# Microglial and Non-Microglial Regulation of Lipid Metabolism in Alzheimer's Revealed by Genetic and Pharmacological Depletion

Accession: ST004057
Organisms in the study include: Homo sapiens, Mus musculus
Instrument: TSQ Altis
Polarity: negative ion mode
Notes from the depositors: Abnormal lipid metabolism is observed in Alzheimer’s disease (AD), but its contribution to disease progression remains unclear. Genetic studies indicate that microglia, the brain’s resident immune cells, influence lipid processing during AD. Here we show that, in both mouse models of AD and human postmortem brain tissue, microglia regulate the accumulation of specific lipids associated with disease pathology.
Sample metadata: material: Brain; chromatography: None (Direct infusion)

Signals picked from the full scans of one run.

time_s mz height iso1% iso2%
13 997.3 7.2e4 - -
13 950.9 7.2e4 - -
13 931.5 6.4e4 - -
13 859.7 6.3e4 - -
13 649.5 5.9e4 - -
14 762.4 1.5e5 - -
14 793.7 1.2e5 - -
14 672.3 1.1e5 - -
14 921.1 1.0e5 - -
14 914.0 9.8e4 85 -
14 699.0 9.5e4 - -
14 990.8 9.4e4 - -
14 890.5 9.3e4 - -
14 926.4 9.1e4 - -
14 880.1 9.0e4 - -
14 889.7 9.0e4 - -
14 735.2 8.7e4 - -
14 783.6 8.7e4 - -
14 974.5 8.6e4 - -
14 845.8 8.6e4 - -
14 712.4 8.4e4 - -
14 957.0 8.3e4 - -
14 670.5 8.1e4 - -
14 930.1 8.0e4 83 -
14 917.7 7.8e4 - -
14 969.7 7.7e4 - -
14 971.2 7.6e4 - -
14 653.9 7.5e4 - -
14 719.8 7.2e4 - -
14 675.9 7.1e4 - -
14 902.1 6.7e4 - -
14 873.7 6.1e4 - -
14 769.3 1.4e5 - -
14 657.0 1.2e5 - -
14 770.1 1.2e5 - -
14 614.8 1.2e5 - -
14 702.6 1.1e5 - -
14 912.4 1.1e5 69 -
14 646.6 1.0e5 - -
14 683.1 9.9e4 - -
14 645.5 9.9e4 - -
14 867.4 9.6e4 - -
14 667.7 9.5e4 - -
14 928.6 8.9e4 - -
14 715.1 8.8e4 - -
14 663.7 8.8e4 - -
14 866.5 8.8e4 - -
14 609.8 8.8e4 - -
14 848.1 8.7e4 - -
14 698.5 8.6e4 - -
14 697.1 8.4e4 - -
14 718.3 8.2e4 - -
14 893.5 8.0e4 - -
14 617.8 7.9e4 - -
14 757.3 7.8e4 - -
14 633.4 7.4e4 - -
14 622.0 7.2e4 - -
14 613.5 6.6e4 - -
14 897.9 6.5e4 - -
15 820.3 2.1e5 - -
15 773.1 1.2e5 - -
15 877.5 1.2e5 - -
15 690.8 1.1e5 - -
15 805.7 1.1e5 - -
15 695.3 1.0e5 - -
15 808.1 9.9e4 - -
15 623.0 9.8e4 - -
15 736.4 9.1e4 - -
15 703.9 9.0e4 - -
15 932.4 9.0e4 - -
15 666.0 7.9e4 - -
15 984.3 7.6e4 - -
15 664.6 7.4e4 - -
15 650.3 7.4e4 - -
15 945.5 7.3e4 - -
15 981.1 7.0e4 - -
15 943.6 6.8e4 - -
15 951.7 6.2e4 - -
16 660.6 1.6e5 56 -
16 952.1 1.2e5 - -
16 703.1 1.2e5 - -
16 714.7 1.2e5 - -
16 759.0 1.1e5 77 -
16 878.3 1.1e5 - -
16 823.5 1.1e5 - -
16 958.5 1.0e5 - -
16 739.4 1.0e5 - -
16 809.0 9.6e4 - -
16 674.4 8.5e4 - -
16 756.4 8.3e4 - -
16 665.4 8.1e4 - -
16 831.7 7.6e4 - -
16 962.8 7.5e4 - -
16 977.8 7.2e4 90 -
16 636.7 7.2e4 - -
16 955.1 7.1e4 - -
16 957.6 7.0e4 - -
16 985.7 6.3e4 - -
16 949.3 6.3e4 - -
17 918.6 1.5e5 55 -
17 701.4 1.1e5 - -
17 722.7 1.1e5 - -
17 671.6 1.1e5 - -
17 928.2 1.0e5 - -
17 911.1 1.0e5 - -
17 905.5 9.7e4 - -
17 919.2 9.6e4 - -
17 929.5 9.5e4 69 -
17 993.3 9.5e4 - -
17 711.7 8.7e4 - -
17 972.7 8.4e4 - -
17 753.7 8.2e4 - -
17 935.9 7.0e4 - -
17 997.8 6.2e4 - -
17 828.1 6.1e4 - -
17 915.6 5.8e4 - -
18 748.1 1.4e5 - -
18 833.5 1.2e5 - -
18 778.3 1.1e5 - -
18 975.4 1.1e5 - -
18 718.9 1.1e5 - -
18 637.4 1.0e5 - -
18 740.9 9.4e4 - -
18 942.1 9.3e4 - -
18 876.0 9.3e4 - -
18 692.6 9.2e4 - -
18 606.4 9.1e4 - -
18 639.7 9.0e4 - -
18 755.6 8.9e4 - -
18 869.8 8.9e4 - -
18 909.8 8.0e4 - -
18 620.3 7.9e4 - -
18 668.3 7.9e4 - -
18 621.2 7.7e4 - -
18 961.8 7.2e4 - -
18 634.4 7.1e4 - -
18 934.1 6.9e4 - -
18 616.6 6.6e4 - -
18 669.8 6.4e4 - -
18 989.6 6.3e4 - -
18 645.8 6.2e4 - -
18 999.4 5.9e4 - -
18 911.6 5.9e4 - -
18 762.6 1.9e5 - -
18 772.6 1.5e5 - -
18 670.7 1.4e5 - -
18 803.3 1.3e5 - -
18 690.5 1.1e5 - -
18 675.3 1.0e5 - -
18 858.6 1.0e5 - -
18 737.1 9.7e4 70 -
18 677.5 9.3e4 - -
18 651.6 8.6e4 - -
18 966.3 8.4e4 - -
18 970.3 7.6e4 - -
18 809.7 7.4e4 - -
18 963.6 5.6e4 - -
18 867.8 5.3e4 - -
19 726.5 1.5e5 - -
19 885.3 1.4e5 - -
19 727.7 1.4e5 - -
19 714.3 9.7e4 - -
19 879.5 9.2e4 - -
19 850.8 9.0e4 - -
19 781.5 8.9e4 - -
19 991.8 8.8e4 94 -
19 983.4 8.5e4 - -
19 872.5 8.2e4 - -
19 875.4 7.6e4 - -
19 950.4 7.5e4 - -
19 652.3 7.4e4 - -
20 645.0 1.2e5 - -
20 891.8 9.8e4 - -
20 681.6 9.7e4 - -
20 601.6 8.1e4 - -
20 926.0 7.5e4 - -
20 994.3 7.2e4 - -
20 857.9 7.0e4 - -
20 712.7 6.6e4 - -
20 949.9 6.5e4 - -
21 816.8 1.1e5 - -
21 839.4 9.7e4 - -
21 655.1 9.6e4 - -
21 737.6 9.5e4 - -
21 653.0 9.1e4 - -
21 702.2 9.1e4 - -
21 927.3 8.9e4 - -
21 605.8 8.3e4 - -
21 903.3 7.5e4 - -
21 999.0 7.0e4 - -
21 639.3 7.0e4 - -
21 882.2 6.7e4 - -
21 841.2 6.5e4 - -
21 947.5 6.3e4 - -
21 912.0 5.7e4 - -
22 793.2 1.2e5 - -
22 691.3 1.1e5 - -
22 709.8 1.1e5 - -
22 640.6 9.5e4 - -
22 682.6 9.5e4 - -
